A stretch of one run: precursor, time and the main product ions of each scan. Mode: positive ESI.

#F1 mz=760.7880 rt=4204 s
strong (>30%): 184.028 743.924 744.891
medium (5-30%): 185.078 505.339 701.759 725.910 726.894 729.951 743.252
weak (<5%): 431.202 506.455 687.841 703.869

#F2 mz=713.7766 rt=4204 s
strong (>30%): 581.642 582.645
medium (5-30%): 132.138 133.142 580.639
weak (<5%): 564.635

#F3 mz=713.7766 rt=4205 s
strong (>30%): 581.768 582.712
medium (5-30%): 580.827 695.823
weak (<5%): 583.354 694.841

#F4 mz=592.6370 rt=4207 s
strong (>30%): 574.748

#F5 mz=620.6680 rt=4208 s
strong (>30%): 296.343 352.427 576.806 602.752
medium (5-30%): 298.357 310.375 354.420 356.431 382.455 584.776 585.804 590.723 592.806 603.739

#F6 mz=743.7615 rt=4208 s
strong (>30%): 725.891
medium (5-30%): 365.401 393.465 407.467 435.473 449.522 505.546 533.641 659.813 683.722 685.901 687.779 707.878 725.004

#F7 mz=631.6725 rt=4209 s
strong (>30%): 613.685
medium (5-30%): 151.136 379.461 393.429 449.498 463.506 491.666 505.676 519.579 533.718 547.645 561.774 575.600 614.717

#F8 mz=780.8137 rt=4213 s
strong (>30%): 392.333 745.815 762.772 763.821
medium (5-30%): 389.352 509.508 639.627 715.902 717.948 721.608 722.725 724.825 727.926 744.854

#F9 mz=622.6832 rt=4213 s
strong (>30%): 300.296 356.398 604.706
medium (5-30%): 267.221 282.330 298.310 310.348 323.361 338.387 354.425 605.722
weak (<5%): 562.779 590.693 592.791

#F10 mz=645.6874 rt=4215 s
strong (>30%): 627.782
medium (5-30%): 309.370 393.478 407.471 477.583 505.655 519.681 533.645 547.648 561.790 575.733 587.781 589.760 628.749

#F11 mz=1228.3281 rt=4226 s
strong (>30%): 580.777 622.855 624.721 625.711 648.745 652.744 1168.242 1210.482
medium (5-30%): 601.489 606.711 639.661 1124.237 1151.323 1196.267

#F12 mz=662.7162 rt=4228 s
strong (>30%): 644.875 645.848
medium (5-30%): 284.353 564.816 626.787 627.792 644.101

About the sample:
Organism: Homo sapiens
Acquired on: LTQ Orbitrap Velos
Sample: method: lipidomics LC-MS/MS, HSST3 column, positive mode; time: 36 h; treatment: mock infection (control); material: primary lung fibroblasts
Title: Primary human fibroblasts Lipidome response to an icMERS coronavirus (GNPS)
